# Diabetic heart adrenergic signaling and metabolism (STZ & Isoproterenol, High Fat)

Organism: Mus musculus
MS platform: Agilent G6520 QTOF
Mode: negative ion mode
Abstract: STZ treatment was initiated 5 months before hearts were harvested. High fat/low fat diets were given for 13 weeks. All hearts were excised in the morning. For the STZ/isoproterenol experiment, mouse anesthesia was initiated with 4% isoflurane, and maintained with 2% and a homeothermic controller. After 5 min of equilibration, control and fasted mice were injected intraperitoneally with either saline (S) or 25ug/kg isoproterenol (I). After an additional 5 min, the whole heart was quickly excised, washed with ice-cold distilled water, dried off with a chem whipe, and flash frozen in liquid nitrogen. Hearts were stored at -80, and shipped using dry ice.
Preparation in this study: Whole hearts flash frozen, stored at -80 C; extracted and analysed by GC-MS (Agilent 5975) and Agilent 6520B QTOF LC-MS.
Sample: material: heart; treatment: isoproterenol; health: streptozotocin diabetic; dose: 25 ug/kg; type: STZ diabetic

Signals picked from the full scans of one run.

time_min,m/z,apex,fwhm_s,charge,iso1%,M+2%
3.70,923.461,1.6e3,37,-,-,-
3.70,249.172,1.6e3,17,-,-,-
3.70,312.146,1.3e3,22,-,-,-
3.70,550.315,1.0e3,15,-,-,-
3.70,345.259,9.8e2,13,-,-,-
3.70,271.089,9.7e2,11,-,-,-
3.70,961.617,9.0e2,28,-,-,-
3.72,229.183,3.4e3,17,1,20,-
3.72,161.123,1.2e3,13,-,-,-
3.72,147.108,1.1e3,14,-,-,-
3.72,170.070,1.1e3,32,-,-,-
3.72,149.123,1.0e3,15,-,-,-
3.72,369.271,9.4e2,11,-,-,-
3.72,107.079,8.3e2,12,-,-,-
3.74,285.241,4.7e3,12,-,-,-
3.74,677.429,1.8e3,10,-,-,-
3.74,121.094,1.7e3,14,-,-,-
3.74,411.217,1.6e3,12,-,-,-
3.74,177.154,1.6e3,18,-,-,-
3.74,410.215,1.1e3,8,-,-,-
3.74,359.101,1.0e3,25,-,-,-
3.74,149.041,9.6e2,13,-,-,-
3.74,785.469,8.9e2,6,-,-,-
3.75,191.169,4.6e3,15,-,-,-
3.75,409.218,3.7e3,15,-,-,-
3.75,135.109,2.5e3,17,-,-,-
3.75,733.368,1.9e3,15,-,-,-
3.75,219.126,1.8e3,17,-,-,-
3.75,193.111,1.7e3,17,-,-,-
3.75,325.291,1.7e3,12,-,-,-
3.75,616.436,1.6e3,26,-,-,-
3.75,283.016,1.6e3,33,-,-,-
3.75,395.205,1.5e3,18,-,-,-
3.75,778.527,1.3e3,33,-,-,-
3.75,512.306,1.3e3,17,-,-,-
3.75,679.449,1.2e3,8,-,-,-
3.75,93.064,9.9e2,10,-,-,-
3.75,163.065,9.8e2,9,-,-,-
3.75,409.138,8.4e2,9,-,-,-
3.77,367.204,3.3e3,22,-,-,-
3.77,540.263,9.4e2,14,-,-,-
3.79,387.183,3.2e3,9,-,-,-
3.79,195.058,1.5e3,14,-,-,-
3.79,387.303,8.9e2,8,-,-,-
3.79,1051.052,8.8e2,30,-,-,-
3.80,511.302,3.8e3,18,-,-,-
3.80,219.029,1.4e3,17,-,-,-
3.80,397.212,1.0e3,10,-,-,-
3.80,991.916,9.4e2,18,-,-,-
3.80,678.433,9.3e2,12,-,-,-
3.82,311.143,4.5e3,28,-,-,-
3.82,482.275,1.2e3,4,-,-,-
3.82,260.234,9.9e2,6,-,-,-
3.84,317.231,5.0e3,13,1,27,-
3.84,539.260,2.5e3,22,-,-,-
3.84,120.035,1.2e3,6,-,-,-
3.84,653.429,1.1e3,11,-,-,-
3.84,617.441,8.9e2,17,-,-,-
3.85,823.543,1.2e3,55,-,-,-
3.85,631.444,1.2e3,11,-,-,-
3.85,423.222,9.1e2,7,-,-,-
3.85,863.524,9.0e2,8,-,-,-
3.85,177.079,8.7e2,4,-,-,-
3.85,383.297,8.5e2,5,-,-,-
3.87,547.147,1.4e3,18,-,-,-
3.87,744.481,1.3e3,10,-,-,-
3.87,629.431,1.2e3,10,-,-,-
3.87,515.262,9.6e2,9,-,-,-
3.89,336.281,2.7e3,7,-,-,-
3.89,132.084,2.0e3,33,-,-,-
3.89,851.522,1.3e3,17,-,-,-
3.89,492.316,1.2e3,6,-,-,-
3.89,171.092,8.8e2,11,-,-,-
3.90,485.290,4.9e3,17,1,32,-
3.90,146.073,1.5e3,13,-,-,-
3.92,259.229,4.0e3,17,-,-,-
3.92,299.231,1.5e3,14,-,-,-
3.92,231.199,1.4e3,19,-,-,-
3.92,1137.784,9.3e2,6,-,-,-
3.94,340.194,1.8e3,17,-,-,-
3.95,323.278,3.4e3,22,-,-,-
3.95,321.227,2.0e3,8,-,-,-
3.95,487.304,1.6e3,14,-,-,-
3.95,486.291,1.5e3,16,-,-,-
3.95,846.572,1.5e3,7,-,-,-
3.95,198.065,1.1e3,11,-,-,-
3.97,188.035,2.2e3,24,-,-,-
3.97,605.433,2.0e3,14,-,-,-
3.97,489.322,1.8e3,17,-,-,-
3.97,432.290,1.8e3,17,-,-,-
3.99,618.453,3.7e3,28,1,43,-
3.99,341.198,3.2e3,23,-,-,-
3.99,827.491,1.3e3,6,-,-,-
4.00,1130.742,1.6e3,13,1,78,-
4.00,318.993,1.5e3,22,-,-,-
4.02,801.487,4.7e3,16,-,-,-
4.02,945.600,2.8e3,30,-,-,-
4.02,286.254,2.0e3,12,-,-,-
4.02,493.303,1.5e3,12,-,-,-
4.02,1069.809,1.3e3,7,-,-,-
4.04,321.223,2.2e3,15,-,-,-
4.04,263.223,1.8e3,17,-,-,-
4.05,822.533,3.1e3,39,-,-,-
4.07,1087.773,4.4e3,20,1,66,-
4.07,131.026,2.7e3,35,-,-,-
4.07,946.598,1.8e3,16,-,-,-
4.09,585.461,3.3e3,15,-,-,-
4.09,101.017,3.2e3,45,-,-,-
4.09,347.208,2.2e3,19,-,-,-
4.09,682.564,1.9e3,27,-,-,-
4.09,685.371,1.4e3,14,-,-,-
4.10,337.179,4.3e3,18,-,-,-
4.10,716.496,3.1e3,25,-,-,-
4.10,363.308,2.9e3,22,-,-,-
4.10,491.284,2.4e3,17,-,-,-
4.10,107.028,2.3e3,25,-,-,-
4.12,369.101,4.4e3,49,-,-,-
4.12,71.009,3.3e3,51,-,-,-
4.12,800.528,3.1e3,24,-,-,-
4.12,379.229,2.7e3,15,-,-,-
4.12,1092.770,2.2e3,17,1,71,83
4.12,149.036,1.7e3,31,-,-,-
4.12,823.534,1.4e3,24,-,-,-
4.14,802.532,3.9e3,13,-,-,-
4.14,821.501,3.5e3,25,-,-,-
4.14,588.445,3.1e3,19,-,-,-
4.14,1070.760,2.6e3,17,1,71,-
4.14,311.146,2.6e3,15,-,-,-
4.15,743.505,3.4e3,20,1,60,-
4.15,778.537,3.0e3,23,-,-,-
4.15,717.497,1.8e3,22,-,-,-
4.17,361.218,4.8e3,26,-,-,-
4.17,1066.804,4.6e3,17,1,67,-
4.17,804.524,4.1e3,25,1,54,-
4.17,261.208,3.6e3,18,-,-,-
4.17,418.277,3.5e3,20,-,-,-
4.17,750.515,3.0e3,22,1,53,-
4.17,286.258,2.6e3,23,-,-,-
4.17,373.218,2.5e3,13,-,-,-
4.17,981.764,2.3e3,12,-,-,-
4.17,597.406,2.1e3,7,-,-,-
4.17,834.485,1.9e3,25,-,-,-
4.17,788.508,1.9e3,39,-,-,-
4.19,1058.741,3.9e3,15,1,77,-
4.19,202.991,3.0e3,7,-,-,-
4.19,1106.741,2.9e3,17,1,74,-
4.19,824.507,1.8e3,52,-,-,-
4.19,579.416,1.7e3,7,-,-,-
4.20,557.432,4.9e3,10,1,39,-
4.20,299.243,2.6e3,8,-,-,-
4.20,1034.742,2.6e3,14,1,67,-
4.20,1082.741,2.4e3,20,1,68,-
4.20,333.194,1.6e3,11,-,-,-
4.20,848.525,1.6e3,40,-,-,-
4.22,745.475,2.9e3,28,1,58,-
4.22,237.209,2.6e3,6,-,-,-
4.22,1198.178,2.5e3,9,-,-,-
4.22,780.525,1.6e3,16,-,-,-
4.22,860.517,1.6e3,12,-,-,-
4.22,642.530,1.3e3,37,-,-,-
4.23,475.272,2.3e3,9,-,-,-
4.23,394.275,1.5e3,6,-,-,-
4.23,353.196,1.3e3,8,-,-,-
4.25,852.534,2.6e3,26,-,-,-
4.25,826.503,2.4e3,38,-,-,-
4.25,433.262,2.3e3,5,-,-,-
4.25,876.537,2.2e3,45,-,-,-
4.25,241.073,1.8e3,4,-,-,-
4.25,851.529,1.3e3,22,-,-,-
4.25,946.598,1.3e3,11,1,90,-
4.25,1185.700,9.9e2,4,-,-,-
4.27,351.309,4.2e3,18,-,-,-
4.27,263.189,2.5e3,6,-,-,-
4.27,467.298,2.2e3,7,1,38,-
4.27,557.268,2.1e3,11,-,-,-
4.27,812.514,1.5e3,14,1,51,-
4.27,1174.176,1.3e3,7,-,-,-
4.27,1159.953,1.1e3,82,-,-,-
4.27,121.024,9.8e2,14,-,-,-
4.27,924.465,9.2e2,12,-,-,-
4.28,345.227,4.7e3,14,1,27,-
4.28,205.184,2.9e3,9,-,-,-
4.28,218.022,2.8e3,75,-,-,-
4.28,897.601,2.4e3,22,1,69,25
4.28,174.020,1.6e3,14,-,-,-
4.28,182.063,9.7e2,9,-,-,-
4.28,922.465,9.4e2,12,-,-,-
4.28,1172.160,9.3e2,7,-,-,-
4.28,537.291,8.6e2,6,-,-,-
4.30,850.526,2.8e3,49,-,-,-
4.30,535.283,2.0e3,13,-,-,-
4.30,431.245,1.7e3,10,-,-,-
4.30,272.215,1.3e3,9,-,-,-
4.32,773.497,3.3e3,31,-,-,-
4.32,383.261,8.3e2,15,-,-,-
4.33,877.543,1.4e3,16,-,-,-
4.33,203.168,1.2e3,9,-,-,-
4.33,235.156,1.1e3,11,-,-,-
4.33,182.066,9.1e2,10,-,-,-
4.35,123.999,3.8e3,36,-,-,-
4.35,167.022,1.8e3,31,-,-,-
4.35,125.016,1.1e3,12,-,-,-
4.37,325.294,4.5e3,22,1,26,-
4.37,198.063,2.5e3,25,-,-,-
4.37,533.266,1.3e3,15,-,-,-
4.37,219.028,1.0e3,8,-,-,-
4.37,796.490,9.0e2,7,-,-,-
4.37,128.059,8.3e2,26,-,-,-
4.38,531.254,1.8e3,17,1,41,-
4.38,237.175,1.6e3,9,-,-,-
4.38,1148.163,1.3e3,10,-,-,-
4.38,573.377,8.9e2,16,-,-,-
4.40,406.140,3.0e3,207,-,-,-
4.40,146.072,1.7e3,25,-,-,-
4.40,156.055,1.7e3,28,-,-,-
4.40,555.135,1.6e3,19,1,34,-
4.40,425.343,1.3e3,12,-,-,-
4.42,321.226,2.2e3,16,-,-,-
4.42,190.975,1.8e3,9,-,-,-
4.42,233.139,1.2e3,11,-,-,-
4.42,632.469,8.5e2,18,-,-,-
4.42,413.273,8.5e2,12,-,-,-
4.43,255.121,2.5e3,17,-,-,-
4.43,599.208,2.4e3,73,1,52,-
4.43,114.019,1.0e3,12,-,-,-
4.43,333.205,9.6e2,5,-,-,-
4.43,554.142,8.5e2,18,-,-,-
4.43,447.243,8.5e2,14,-,-,-
4.45,189.996,3.2e3,7,-,-,-
4.45,407.140,1.2e3,11,-,-,-
4.45,554.137,9.2e2,13,-,-,-
4.47,959.587,1.8e3,18,1,75,-
4.47,291.181,1.3e3,26,-,-,-
4.47,367.332,1.1e3,15,-,-,-
4.48,224.051,1.3e3,15,-,-,-
4.48,233.142,1.1e3,15,-,-,-
4.48,743.485,1.0e3,8,-,-,-
4.50,359.206,1.4e3,30,-,-,-
4.50,411.306,8.9e2,18,-,-,-
4.52,309.193,4.5e3,20,-,-,-
4.52,1037.038,2.1e3,32,1,32,-
4.52,555.312,1.6e3,6,-,-,-
4.52,294.124,1.5e3,16,-,-,-
4.52,223.976,1.4e3,26,-,-,-
4.52,680.590,8.3e2,15,-,-,-
4.53,299.187,2.5e3,10,-,-,-
4.53,310.265,1.7e3,29,-,-,-
4.53,211.158,1.5e3,22,-,-,-
4.55,366.329,3.8e3,25,-,-,-
4.55,479.154,1.1e3,52,-,-,-
4.57,157.113,1.8e3,16,-,-,-
4.57,407.138,1.2e3,34,-,-,-
4.57,134.886,1.0e3,32,-,-,-
4.57,594.487,8.8e2,57,-,-,-
4.58,131.057,4.4e3,62,-,-,-
4.58,229.135,2.2e3,12,-,-,-
4.58,361.224,1.2e3,8,-,-,-
4.58,410.293,1.2e3,17,-,-,-
4.60,168.014,1.7e3,34,-,-,-
4.60,222.143,1.0e3,10,-,-,-
4.60,344.118,9.9e2,23,-,-,-
4.62,269.114,3.7e3,22,1,19,-
4.62,921.599,3.6e3,33,-,-,-
4.62,265.165,3.0e3,14,-,-,-
4.62,285.086,2.6e3,194,1,25,-
4.62,341.060,2.6e3,54,-,-,-
4.62,555.324,1.4e3,9,-,-,-
4.62,93.028,1.3e3,45,-,-,-
4.62,657.555,1.0e3,11,-,-,-
4.63,409.289,4.2e3,17,-,-,-
4.63,295.142,2.2e3,16,-,-,-
4.63,211.068,2.0e3,89,-,-,-
4.63,145.994,2.0e3,15,-,-,-
4.63,311.274,1.4e3,23,-,-,-
4.63,365.221,1.1e3,16,-,-,-
4.63,794.498,8.5e2,4,-,-,-
4.63,812.508,8.4e2,28,-,-,-
4.65,298.232,3.0e3,20,-,-,-
4.65,570.442,1.5e3,62,-,-,-
4.65,913.595,1.1e3,39,-,-,-
4.65,971.560,1.1e3,36,-,-,-
4.65,331.186,1.1e3,10,-,-,-
4.65,820.506,1.1e3,11,-,-,-
4.67,922.602,2.0e3,46,1,44,-
4.67,485.262,1.1e3,23,-,-,-
4.67,151.009,8.4e2,29,-,-,-
4.68,443.113,1.0e3,76,-,-,-
4.70,237.141,1.7e3,5,-,-,-
4.72,190.007,3.7e3,72,-,-,-
4.72,309.187,2.7e3,4,-,-,-
4.72,241.081,1.3e3,11,-,-,-
4.72,203.983,1.2e3,48,-,-,-
4.72,1033.954,1.1e3,15,-,-,-
4.73,288.068,1.9e3,25,-,-,-
4.73,319.065,1.1e3,24,-,-,-
4.73,529.304,9.9e2,17,-,-,-
4.75,340.314,3.6e3,27,-,-,-
4.75,383.274,1.9e3,20,1,27,-
4.75,385.247,9.1e2,19,-,-,-
4.75,529.311,8.7e2,8,-,-,-
4.77,343.054,9.6e2,9,-,-,-
4.78,145.992,2.2e3,60,-,-,-
4.78,901.463,9.3e2,61,-,-,-
4.80,165.065,4.2e3,27,-,-,-
4.80,941.563,1.0e3,29,-,-,-
4.82,361.221,1.8e3,35,-,-,-
4.82,177.156,1.1e3,12,-,-,-
4.82,869.518,9.9e2,16,-,-,-
4.83,112.978,2.1e3,12,-,-,-
4.85,309.174,2.4e3,4,-,-,-
4.85,940.560,1.7e3,24,-,-,-
4.85,845.512,8.7e2,41,-,-,-
4.85,147.987,8.4e2,41,-,-,-
4.85,381.103,8.3e2,17,-,-,-
4.87,195.128,3.0e3,19,1,21,-
4.87,147.036,3.0e3,27,-,-,-
4.87,268.153,1.3e3,10,-,-,-
4.87,751.434,1.2e3,14,-,-,-
4.88,269.119,2.2e3,13,-,-,-
4.88,212.059,1.3e3,41,-,-,-
4.88,527.294,9.3e2,18,1,47,-
4.88,778.509,8.9e2,11,-,-,-
4.90,201.138,1.3e3,9,-,-,-
4.90,168.009,1.2e3,65,-,-,-
4.90,113.046,1.0e3,13,-,-,-
4.91,309.165,3.4e3,8,-,-,-
4.91,898.458,2.5e3,59,-,-,-
4.91,793.500,2.3e3,44,-,-,-
4.91,257.225,1.5e3,10,-,-,-
4.91,534.466,1.2e3,65,-,-,-
4.91,814.515,8.7e2,20,-,-,-
4.93,364.215,4.6e3,63,-,-,-
4.93,268.150,1.9e3,16,-,-,-
4.93,900.460,1.9e3,60,-,-,-
4.93,98.000,1.9e3,36,-,-,-
4.93,850.533,9.1e2,9,-,-,-
4.95,185.144,3.7e3,21,1,13,-
4.95,224.156,1.1e3,16,-,-,-
4.95,297.152,8.5e2,4,-,-,-
4.96,228.069,3.9e3,40,-,-,-
4.96,225.068,9.9e2,15,-,-,-
4.96,193.113,9.2e2,18,-,-,-
4.98,365.216,1.3e3,22,-,-,-
4.98,170.001,1.1e3,61,-,-,-
5.00,236.092,1.9e3,19,-,-,-
5.00,220.135,1.4e3,20,-,-,-
5.00,892.543,1.1e3,35,-,-,-
5.01,271.213,4.2e3,23,1,20,-
5.01,294.168,3.3e3,16,-,-,-
5.01,264.044,1.2e3,35,-,-,-
5.01,965.967,1.2e3,158,-,-,-
5.01,452.119,1.0e3,36,-,-,-
5.03,312.211,1.4e3,27,-,-,-
5.03,1088.635,1.2e3,52,-,-,-
5.03,819.498,1.0e3,18,-,-,-
5.03,189.013,8.3e2,14,-,-,-
5.05,168.997,2.3e3,39,-,-,-
5.05,436.145,2.2e3,69,-,-,-
5.05,173.977,1.3e3,12,-,-,-
5.06,241.079,1.6e3,39,-,-,-
5.06,97.021,1.4e3,73,-,-,-
5.08,737.506,1.6e3,105,-,-,-
5.08,150.032,1.5e3,28,-,-,-
5.08,1069.581,9.9e2,21,1,56,-
5.10,126.012,1.1e3,33,-,-,-
5.10,343.056,9.6e2,9,-,-,-
5.11,89.036,2.6e3,49,-,-,-
5.11,832.600,1.8e3,46,-,-,-
5.11,501.277,1.5e3,21,-,-,-
5.11,994.550,1.5e3,55,-,-,-
5.11,318.046,1.2e3,15,-,-,-
5.13,284.102,4.4e3,67,-,-,-
5.13,978.942,4.0e3,10,-,-,-
5.13,1033.603,1.0e3,35,1,61,33
5.13,381.110,9.0e2,17,-,-,-
5.15,899.461,1.4e3,52,-,-,-
5.15,738.506,9.0e2,13,-,-,-
5.15,189.011,8.4e2,9,-,-,-
5.18,993.547,2.4e3,57,-,-,-
5.18,473.162,2.2e3,53,-,-,-
5.18,833.602,1.0e3,53,-,-,-
5.18,221.058,9.5e2,18,-,-,-
5.18,778.511,9.1e2,18,1,63,-
5.20,995.549,1.4e3,56,1,50,-
5.20,1089.638,9.0e2,53,-,-,-
5.20,953.571,8.3e2,31,-,-,-
5.21,257.223,1.4e3,7,-,-,-
5.21,239.984,1.2e3,14,-,-,-
5.23,961.604,2.9e3,73,-,-,-
5.23,474.168,8.3e2,27,-,-,-
5.25,183.128,3.2e3,20,-,-,-
5.25,285.250,8.5e2,17,-,-,-
5.26,600.210,1.1e3,33,-,-,-
5.26,810.482,8.3e2,69,1,55,-
5.28,185.109,1.7e3,13,-,-,-
5.31,169.113,1.8e3,26,-,-,-
5.31,738.510,8.6e2,113,-,-,-
5.33,212.055,1.6e3,40,-,-,-
5.35,353.326,3.6e3,33,1,31,-
5.35,770.485,1.1e3,20,-,-,-
